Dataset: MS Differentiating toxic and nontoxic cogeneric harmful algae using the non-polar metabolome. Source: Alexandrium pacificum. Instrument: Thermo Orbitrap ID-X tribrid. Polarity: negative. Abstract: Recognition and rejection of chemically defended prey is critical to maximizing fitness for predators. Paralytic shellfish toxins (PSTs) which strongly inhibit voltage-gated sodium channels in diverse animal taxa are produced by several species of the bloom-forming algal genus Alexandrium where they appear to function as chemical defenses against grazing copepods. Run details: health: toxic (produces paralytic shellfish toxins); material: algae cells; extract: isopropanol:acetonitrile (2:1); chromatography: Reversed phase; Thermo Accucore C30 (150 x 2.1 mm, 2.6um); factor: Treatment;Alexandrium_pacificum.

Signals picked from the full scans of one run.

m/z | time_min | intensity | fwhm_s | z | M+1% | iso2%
424.279 | 1.27 | 1.4e5 | 15 | - | - | -
329.233 | 1.28 | 7.8e5 | 23 | 1 | 24 | -
176.826 | 1.28 | 2.1e5 | 18 | - | - | -
405.241 | 1.28 | 1.6e5 | 18 | - | - | -
342.273 | 1.28 | 1.6e5 | 12 | - | - | -
1165.651 | 1.29 | 9.0e5 | 6 | 1 | 69 | 27
467.302 | 1.29 | 5.3e5 | 40 | - | - | -
396.161 | 1.29 | 1.5e5 | 10 | - | - | -
415.270 | 1.30 | 8.4e5 | 28 | 1 | 22 | -
498.316 | 1.30 | 2.0e5 | 36 | - | - | -
344.215 | 1.30 | 1.4e5 | 8 | - | - | -
208.098 | 1.31 | 6.1e5 | 7 | - | - | -
562.956 | 1.32 | 5.7e5 | 7 | - | - | -
382.268 | 1.32 | 4.3e5 | 17 | - | - | -
721.356 | 1.32 | 4.2e5 | 8 | - | - | -
413.164 | 1.32 | 2.2e5 | 4 | - | - | -
315.254 | 1.32 | 2.1e5 | 11 | - | - | -
479.302 | 1.32 | 2.0e5 | 38 | - | - | -
323.223 | 1.33 | 9.8e5 | 10 | 1 | 22 | -
312.226 | 1.34 | 5.0e5 | 15 | - | - | -
215.165 | 1.35 | 4.1e5 | 8 | - | - | -
529.249 | 1.35 | 1.7e5 | 15 | - | - | -
192.989 | 1.36 | 1.4e5 | 13 | - | - | -
499.329 | 1.36 | 5.6e5 | 44 | - | - | -
529.339 | 1.36 | 4.0e5 | 38 | - | - | -
269.213 | 1.36 | 4.0e5 | 17 | - | - | -
329.270 | 1.36 | 3.2e5 | 12 | - | - | -
599.289 | 1.36 | 2.0e5 | 18 | - | - | -
249.150 | 1.36 | 1.5e5 | 9 | - | - | -
387.275 | 1.38 | 4.1e5 | 15 | - | - | -
597.364 | 1.38 | 3.3e5 | 52 | - | - | -
271.228 | 1.38 | 2.4e5 | 8 | - | - | -
323.169 | 1.38 | 1.4e5 | 17 | - | - | -
455.302 | 1.39 | 1.0e6 | 43 | 1 | 27 | -
536.345 | 1.39 | 2.8e5 | 9 | - | - | -
500.332 | 1.39 | 1.9e5 | 37 | - | - | -
527.254 | 1.40 | 5.1e5 | 10 | 1 | 33 | -
357.264 | 1.41 | 6.5e5 | 19 | 1 | 26 | -
833.403 | 1.41 | 3.4e5 | 8 | 1 | 47 | -
482.321 | 1.41 | 2.1e5 | 35 | - | - | -
485.313 | 1.42 | 6.5e5 | 33 | 1 | 34 | -
545.254 | 1.42 | 3.7e5 | 6 | - | - | -
567.353 | 1.42 | 3.4e5 | 45 | - | - | -
1127.724 | 1.42 | 2.6e5 | 6 | 1 | 74 | -
507.337 | 1.42 | 1.6e5 | 6 | - | - | -
657.295 | 1.42 | 1.4e5 | 10 | - | - | -
337.238 | 1.43 | 5.6e5 | 11 | 1 | 22 | -
370.268 | 1.43 | 4.9e5 | 27 | - | - | -
293.213 | 1.43 | 4.1e5 | 8 | 1 | 23 | -
480.269 | 1.43 | 4.1e5 | 12 | - | - | -
277.145 | 1.43 | 2.7e5 | 7 | - | - | -
463.271 | 1.44 | 3.9e5 | 17 | 1 | 37 | -
393.265 | 1.44 | 1.9e5 | 7 | - | - | -
469.237 | 1.44 | 1.4e5 | 14 | - | - | -
401.291 | 1.45 | 5.2e5 | 14 | - | - | -
317.212 | 1.45 | 1.4e5 | 9 | - | - | -
477.323 | 1.46 | 1.4e5 | 20 | - | - | -
291.197 | 1.47 | 5.8e5 | 8 | 1 | 17 | -
229.181 | 1.47 | 5.4e5 | 9 | - | - | -
200.859 | 1.47 | 2.3e5 | 10 | - | - | -
579.353 | 1.47 | 1.8e5 | 31 | - | - | -
533.209 | 1.47 | 1.9e5 | 15 | - | - | -
511.329 | 1.48 | 6.8e5 | 46 | - | - | -
481.318 | 1.48 | 5.7e5 | 45 | - | - | -
585.364 | 1.48 | 3.2e5 | 49 | - | - | -
547.269 | 1.48 | 2.1e5 | 7 | - | - | -
452.310 | 1.48 | 1.6e5 | 31 | - | - | -
313.175 | 1.48 | 1.5e5 | 3 | - | - | -
507.338 | 1.49 | 8.3e5 | 2 | - | - | -
745.365 | 1.49 | 6.9e5 | 8 | 1 | 43 | -
612.953 | 1.49 | 4.8e5 | 13 | - | - | -
483.206 | 1.49 | 2.0e5 | 15 | - | - | -
279.164 | 1.49 | 1.7e5 | 7 | - | - | -
751.482 | 1.49 | 1.4e5 | 8 | - | - | -
709.472 | 1.50 | 2.0e5 | 8 | - | - | -
309.174 | 1.51 | 8.1e5 | 9 | 1 | 17 | -
580.349 | 1.51 | 5.7e5 | 9 | - | - | -
415.307 | 1.51 | 2.3e5 | 25 | - | - | -
739.483 | 1.51 | 1.4e5 | 8 | - | - | -
495.334 | 1.52 | 6.0e5 | 45 | - | - | -
407.280 | 1.52 | 2.2e5 | 15 | - | - | -
723.488 | 1.52 | 1.6e5 | 11 | - | - | -
586.367 | 1.52 | 1.6e5 | 28 | - | - | -
419.221 | 1.53 | 4.0e5 | 9 | - | - | -
695.456 | 1.53 | 2.8e5 | 8 | 1 | 42 | -
643.315 | 1.53 | 1.6e5 | 25 | - | - | -
683.347 | 1.53 | 1.5e5 | 4 | - | - | -
289.181 | 1.54 | 2.9e5 | 7 | - | - | -
581.352 | 1.54 | 1.9e5 | 8 | - | - | -
487.328 | 1.54 | 1.9e5 | 33 | - | - | -
543.750 | 1.54 | 1.8e5 | 7 | - | - | -
421.218 | 1.54 | 1.8e5 | 9 | - | - | -
587.380 | 1.54 | 1.7e5 | 51 | - | - | -
512.332 | 1.55 | 2.2e5 | 38 | - | - | -
403.226 | 1.55 | 2.2e5 | 9 | - | - | -
671.349 | 1.55 | 1.9e5 | 7 | - | - | -
556.349 | 1.55 | 1.6e5 | 7 | - | - | -
544.745 | 1.56 | 5.6e5 | 7 | - | - | -
538.751 | 1.56 | 1.9e5 | 6 | - | - | -
655.315 | 1.56 | 1.5e5 | 20 | - | - | -
